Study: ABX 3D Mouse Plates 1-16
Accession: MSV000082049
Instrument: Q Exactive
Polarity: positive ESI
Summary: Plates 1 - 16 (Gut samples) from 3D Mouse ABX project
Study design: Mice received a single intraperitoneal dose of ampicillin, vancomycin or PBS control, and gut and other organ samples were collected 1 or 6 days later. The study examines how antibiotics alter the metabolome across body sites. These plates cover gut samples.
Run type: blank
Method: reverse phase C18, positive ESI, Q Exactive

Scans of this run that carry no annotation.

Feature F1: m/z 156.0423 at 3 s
++++ (50-100%): 156.0422 | +++ (15-50%): 72.9374, 74.0967, 113.9638, 131.9743 | ++ (4-15%): 70.9582, 90.9479, 111.9843, 115.9640, 130.0631, 132.9586, 150.9689 | + (0-4%): 53.9396, 82.0650, 102.9481, 108.9578, 118.9434, 142.9665

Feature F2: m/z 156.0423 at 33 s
++++ (50-100%): 156.0422 | +++ (15-50%): 72.9373, 113.9638, 131.9744 | ++ (4-15%): 74.0967, 90.9477, 130.0628, 132.9583, 150.9690 | + (0-4%): 70.9583, 73.0764, 88.9687, 96.9694, 102.0985, 102.9484, 108.9578, 111.9844, 126.9553

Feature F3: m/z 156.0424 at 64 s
++++ (50-100%): 156.0423 | +++ (15-50%): 72.9375, 74.0967, 113.9638 | ++ (4-15%): 90.9476, 130.0630, 131.9744, 132.9585, 150.9691 | + (0-4%): 70.9583, 78.0110, 90.9429, 108.9720, 111.9847, 114.9483, 115.9633, 126.9556, 137.9637

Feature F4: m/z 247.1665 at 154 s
++++ (50-100%): 124.0870, 226.8939 | +++ (15-50%): 208.8835 | ++ (4-15%): 122.1576, 197.8907, 227.8931 | + (0-4%): 69.8949

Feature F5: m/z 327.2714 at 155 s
++++ (50-100%): 95.0160 | ++ (4-15%): 77.0056, 263.7210

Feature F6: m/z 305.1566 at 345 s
++++ (50-100%): 305.1567 | ++ (4-15%): 90.9766 | + (0-4%): 64.9776, 91.0542, 163.0788, 206.9334, 271.8705

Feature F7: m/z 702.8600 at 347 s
++++ (50-100%): 90.9766, 158.9641, 226.9516 | ++ (4-15%): 362.9262 | + (0-4%): 294.9382

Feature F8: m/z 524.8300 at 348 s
++++ (50-100%): 184.8890, 252.8764 | +++ (15-50%): 320.8635 | ++ (4-15%): 64.9777 | + (0-4%): 90.9765, 253.8752, 481.9809

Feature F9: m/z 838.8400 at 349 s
++++ (50-100%): 158.9642, 226.9516 | +++ (15-50%): 90.9766 | ++ (4-15%): 294.9385, 362.9268, 430.9150

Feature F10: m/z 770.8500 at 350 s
++++ (50-100%): 90.9767, 158.9643, 226.9518 | ++ (4-15%): 362.9265 | + (0-4%): 64.9778, 156.1149, 252.9063, 566.1256

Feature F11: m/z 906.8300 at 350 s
++++ (50-100%): 226.9516 | +++ (15-50%): 90.9767, 158.9641 | ++ (4-15%): 51.0816, 113.9186, 335.1442, 546.1985, 572.3953, 586.5527, 696.9417, 721.7677

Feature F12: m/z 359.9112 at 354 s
++++ (50-100%): 117.9595 | +++ (15-50%): 115.9642, 135.9702 | ++ (4-15%): 51.2146, 58.5582, 60.2483, 71.5323, 100.4330, 203.2800

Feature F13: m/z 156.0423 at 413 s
++++ (50-100%): 72.9375, 113.9639, 131.9744, 156.0423 | +++ (15-50%): 74.0967, 90.9478, 132.9586, 150.9691 | ++ (4-15%): 53.9395, 70.9583, 96.9381, 102.9483, 108.9582, 111.9842, 115.9641, 130.0631, 140.9517, 142.9671

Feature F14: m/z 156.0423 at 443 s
++++ (50-100%): 156.0423 | +++ (15-50%): 72.9374, 74.0967, 113.9638, 131.9746, 132.9585, 150.9691 | ++ (4-15%): 70.9580, 90.9479, 130.0630 | + (0-4%): 88.9685, 96.9377, 102.9483, 111.9841, 133.9747, 137.9637, 140.9510, 142.9675

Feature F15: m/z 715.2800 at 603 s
++++ (50-100%): 84.0445, 84.0809, 86.0965, 129.1022 | +++ (15-50%): 56.0500, 70.0654, 74.0603, 87.0554, 102.0550, 104.0528, 120.0808 | ++ (4-15%): 61.0111, 69.0702, 72.0811, 76.0218, 101.0710, 146.0634, 187.1441

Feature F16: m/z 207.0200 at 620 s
++++ (50-100%): 115.9641 | +++ (15-50%): 133.9746 | ++ (4-15%): 113.9636, 116.9716, 165.9914, 184.0014 | + (0-4%): 116.0530, 131.9741, 156.9905

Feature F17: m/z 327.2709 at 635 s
++++ (50-100%): 95.0160 | +++ (15-50%): 327.2718 | ++ (4-15%): 77.0056, 97.1018, 296.0091

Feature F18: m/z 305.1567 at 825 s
++++ (50-100%): 305.1570 | +++ (15-50%): 90.9768 | + (0-4%): 64.0031, 64.9780

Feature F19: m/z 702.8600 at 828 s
++++ (50-100%): 90.9767, 158.9643, 226.9518 | ++ (4-15%): 294.9388, 362.9268

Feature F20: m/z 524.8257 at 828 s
++++ (50-100%): 184.8892, 252.8765 | +++ (15-50%): 320.8634 | + (0-4%): 64.9779, 185.8894, 198.1116

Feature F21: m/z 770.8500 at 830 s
++++ (50-100%): 90.9767, 158.9642, 226.9518 | ++ (4-15%): 294.9393, 362.9286 | + (0-4%): 127.9929, 430.9120, 436.8336, 441.9462, 746.1210

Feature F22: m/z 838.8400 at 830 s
++++ (50-100%): 158.9641, 226.9518 | +++ (15-50%): 90.9766 | ++ (4-15%): 61.9151, 63.0342, 64.9778, 124.8595, 182.9331, 362.9282, 458.3856, 600.4348

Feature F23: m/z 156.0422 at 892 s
++++ (50-100%): 72.9374, 113.9638, 131.9743, 156.0422 | +++ (15-50%): 90.9478, 132.9586, 150.9689 | ++ (4-15%): 70.9583, 74.0967, 88.9685, 102.9483, 108.9583, 111.9844, 115.9641, 130.0630, 140.9512, 142.9669 | + (0-4%): 129.9953

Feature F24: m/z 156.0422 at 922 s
++++ (50-100%): 156.0421 | +++ (15-50%): 72.9374, 74.0967, 90.9477, 113.9638, 131.9745, 132.9585, 150.9692 | ++ (4-15%): 111.9841, 130.0630 | + (0-4%): 53.9395, 70.9581, 74.9377, 96.9376, 102.9480, 115.9640, 140.9508, 142.9666

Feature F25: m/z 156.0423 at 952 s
++++ (50-100%): 156.0421 | +++ (15-50%): 72.9374, 74.0967, 113.9639, 132.9582 | ++ (4-15%): 90.9478, 130.0629, 131.9739, 150.9688 | + (0-4%): 88.9683, 96.9377, 96.9682, 102.9480, 108.9581, 111.9843, 116.9866, 129.9109, 137.9641
